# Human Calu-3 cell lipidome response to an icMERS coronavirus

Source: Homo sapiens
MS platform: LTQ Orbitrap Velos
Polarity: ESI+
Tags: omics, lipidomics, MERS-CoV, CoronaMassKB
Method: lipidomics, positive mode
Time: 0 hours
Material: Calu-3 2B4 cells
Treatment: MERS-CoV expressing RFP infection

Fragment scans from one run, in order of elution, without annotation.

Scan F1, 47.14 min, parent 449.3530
290.0893 100
291.1144 99
141.0244 69
142.0510 62
289.0273 45
309.2010 24
99.0711 21
85.0142 21
308.2849 18
86.0913 15
143.0731 13
431.4265 13
100.0302 12
149.9231 6
148.9431 6
307.1432 6

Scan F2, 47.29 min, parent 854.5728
767.5616 100
183.9522 82
286.9205 20
837.7191 9
836.6098 8
795.7285 7
699.5081 6
812.4792 6
726.7121 6
768.5574 6
796.6068 5
819.5818 5
820.8085 3
645.5123 3
625.6324 3

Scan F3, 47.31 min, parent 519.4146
501.4897 100
463.2499 18
502.4960 17
265.2953 13
459.5002 11
278.1957 9
483.5364 9
474.3686 8
443.5319 8
461.2685 6
423.9496 6
326.0571 6
394.2154 5
379.3795 5
311.1856 5
487.2634 5
503.5225 5
439.3997 4
237.2416 4
263.2971 4
476.1862 4
484.4957 4
293.3135 4
475.3272 4
407.3770 4
477.3546 3
421.2821 3

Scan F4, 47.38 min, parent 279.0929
205.0346 100
261.1958 42
148.9867 40
167.0477 18
251.3170 12
243.1530 6
223.1930 5
219.2678 4
181.1288 4
172.0949 4
221.0744 4
203.1613 3
262.0687 3
207.1571 3
123.1369 3

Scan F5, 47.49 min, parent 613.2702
596.1641 100
239.2069 40
327.3204 24
340.0295 20
594.3317 4

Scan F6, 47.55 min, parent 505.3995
487.5745 100
488.5239 35
445.1245 30
497.2462 21
469.4840 17
459.4719 12
460.5141 11
407.7673 11
197.0415 10
204.0901 10
192.9476 9
293.2210 9
489.5284 6
329.0196 6
473.2986 6
446.4593 6
450.3580 6
257.0342 6
429.3489 6
195.0057 5
324.2839 5
331.2627 4
251.2978 4
411.3044 4
391.3336 4
463.5255 4
313.2430 3
172.0610 3

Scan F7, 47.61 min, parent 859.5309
282.9837 100
599.5654 34
577.5468 34
617.6237 5
469.4732 5
413.2633 3

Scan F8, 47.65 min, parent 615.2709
598.3489 100
239.2144 25
597.6058 24
327.3012 23
328.3847 20
342.0463 17
241.2443 14
240.2666 11
340.0825 11
341.0900 9
596.3843 6
329.3628 4

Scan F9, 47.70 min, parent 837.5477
652.5867 100
819.4659 32
763.4681 18
499.2442 16
577.6057 11
638.7083 7
345.1884 6
481.3144 5
581.3766 5
818.5372 4
820.3206 4
760.1730 4
651.7175 4
626.5720 4

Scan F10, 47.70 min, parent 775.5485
184.0735 100
339.2887 27
185.0782 12
592.9543 7
465.2110 7
148.9509 6
434.3968 6
434.3790 6
313.9404 6
382.0534 6
361.3251 6
203.2263 6

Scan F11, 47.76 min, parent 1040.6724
1022.7059 100
536.4909 34
955.5649 10
878.8009 10
518.8519 8
554.5345 8
698.7115 8
1023.8706 6
445.9908 6
860.7334 6
889.5240 5
1002.5256 4
986.6091 4
807.6989 3
927.9162 3
685.2718 3
953.6483 3
982.4705 3

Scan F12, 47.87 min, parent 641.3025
624.6246 100
623.6433 93
585.4136 78
517.6146 76
581.4048 52
583.5107 38
606.5328 32
195.0407 30
565.4568 27
589.6088 26
561.4487 24
596.4507 22
578.2985 21
399.7954 18
542.0958 17
247.1997 14
492.5938 14
533.4750 13
284.2224 13
479.4258 12
597.4461 12
340.0943 11
447.4746 11
273.2656 11
605.4172 10
564.3321 9
355.3504 9
224.2714 9

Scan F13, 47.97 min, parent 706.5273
184.0734 100
185.0769 25
186.0777 11
124.9998 3

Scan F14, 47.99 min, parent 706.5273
184.0274 100
184.9767 28
186.0042 14
688.5895 5

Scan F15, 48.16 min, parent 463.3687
351.1428 100
141.0610 64
305.1640 52
290.2050 52
445.4661 50
291.1780 44
142.0891 40
304.2032 37
155.0572 36
85.0959 33
99.0424 31
156.0949 28
308.2558 27
323.2802 26
289.1309 26
309.2025 24
100.0345 23
333.1637 21
295.1927 21
446.2727 19
303.2073 17
322.2301 17
193.0737 16
86.0086 16
165.0371 13
321.3172 9
148.9720 8
143.1323 8

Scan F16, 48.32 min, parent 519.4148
501.4960 100
502.4578 21
262.3208 15
461.3814 9
459.3929 8
473.4530 6
283.2173 6
445.4637 6
476.7643 6
313.3448 5
363.3713 5
264.3101 5
271.1994 5
323.3774 5
122.9986 5
431.3848 4
460.5253 4
387.1163 4
475.4782 4
362.3158 4
487.6633 3
121.0906 3
387.7629 3
489.4788 3
492.6948 3

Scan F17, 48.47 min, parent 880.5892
286.9904 100
184.0730 66
463.2138 9
793.4509 9
305.0034 8
185.0768 8
225.0907 6
719.4554 6
437.2043 6
242.8234 6
104.9099 6
750.0020 6
450.7859 6
729.2582 6
791.5330 6
683.5804 5
293.1510 5
123.9816 5
255.0608 5
149.1901 5
335.4009 5
206.8087 5
314.7503 5
209.8720 4
102.0427 4

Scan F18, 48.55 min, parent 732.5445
183.9810 100
184.9792 30
185.9660 12

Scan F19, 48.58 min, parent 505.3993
487.5499 100
488.5418 42
449.4062 35
447.3839 17
461.4662 13
497.0556 12
341.4058 9
470.2788 8
393.3615 8
417.2668 8
139.1232 7
229.2900 6
282.1440 6
123.1022 6
469.4971 6
448.5373 5
325.0180 5
272.2716 5
163.1200 5
460.4639 5
145.1830 4
475.5589 4
277.2903 4
489.1971 4
476.3646 4
309.2535 4
251.1201 3
313.2893 3

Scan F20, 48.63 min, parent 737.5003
184.0733 100
185.0771 15
639.4417 8
533.2949 7
328.7445 7
119.8692 6
376.4569 6
392.9815 6
405.0175 6
671.6651 6
188.9954 5
203.0420 5
714.9624 5
109.9841 5

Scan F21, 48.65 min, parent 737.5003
596.5389 100
639.4829 86
183.9966 63
552.5877 35
719.6442 34
720.5226 32
679.6427 28
678.8096 21
718.8472 17
661.4131 17
551.6191 15
617.5931 15
677.4447 14
728.6969 13
701.7232 12
379.4315 11
477.2522 11
593.7784 10
459.4917 10
579.4028 10
705.8411 9
595.5535 9
381.2871 8
650.5267 8
344.3906 7
378.2601 7
605.6888 7
674.8469 7

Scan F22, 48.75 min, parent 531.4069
345.2042 100
513.4341 55
273.1493 41
291.1409 30
111.0701 8
167.1138 5
185.1737 4
475.3765 3
512.4597 3

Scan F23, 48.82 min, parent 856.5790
183.9544 100
185.0074 27
186.0930 11
838.7443 10
684.5504 10
838.0771 9
769.5441 8
685.5528 7
671.4926 6
683.9297 6
574.0427 5
693.7573 5
468.4418 4
797.3915 3
796.5921 3

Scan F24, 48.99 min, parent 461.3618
289.0779 100
303.0833 87
141.0015 69
155.0150 60
99.0378 34
307.1360 33
321.1553 26
148.9354 9
113.0419 9
83.0396 4

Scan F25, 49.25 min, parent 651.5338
341.2771 100
651.5420 90
367.2604 23
170.9925 11
201.1419 10
185.0409 9
159.0624 9
211.1139 8
199.1321 8
169.0731 8
633.5667 8
183.0917 8
267.1406 8
209.0056 8
293.2461 8
213.0497 8
173.0628 7
223.0861 7
155.0311 7
239.1382 6
225.1440 6
197.1219 6
145.0479 6
181.1015 6
195.0201 6
253.1305 6
265.1947 6
325.3411 5

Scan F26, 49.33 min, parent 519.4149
501.5337 100
502.5426 29
473.6794 13
459.5624 10
357.1378 10
151.0937 9
461.5010 9
358.0819 7
474.4801 7
478.0280 7
281.2717 7
431.4238 6
457.6827 6
467.5309 5
313.3221 5
418.4100 5
511.2056 5
422.3470 5
273.2274 4
221.1527 4
377.3799 4
417.3125 3
230.0971 3
381.3533 3
243.2623 3
445.3487 3
275.2703 3

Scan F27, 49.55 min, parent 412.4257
394.4109 100
395.3550 19
301.2350 15
300.3423 5
384.3397 3

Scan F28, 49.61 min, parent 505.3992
487.5531 100
488.5475 28
497.0920 17
449.4057 15
445.5307 11
469.6879 8
431.4938 7
460.4232 7
443.5433 6
211.0723 6
447.4719 6
477.5091 6
461.4032 5
489.4579 5
417.3186 5
444.7256 4
254.1102 3
451.2689 3

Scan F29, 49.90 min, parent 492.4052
437.1876 100
381.1244 58
339.0779 33
395.1383 23
149.0233 21
383.1382 18
327.0780 13
451.1977 11
109.1005 10
329.6606 7
401.2237 6
188.9630 6
288.2657 6
245.1127 6
272.9787 6
275.9798 6
271.1589 6
183.2071 6
324.0309 6
188.8427 6
122.8764 6
161.0643 5

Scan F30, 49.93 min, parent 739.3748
184.0733 100
598.4916 37
641.4395 26
311.2578 19
312.2610 15
185.0774 5
95.0852 4
237.2213 4
203.1791 3
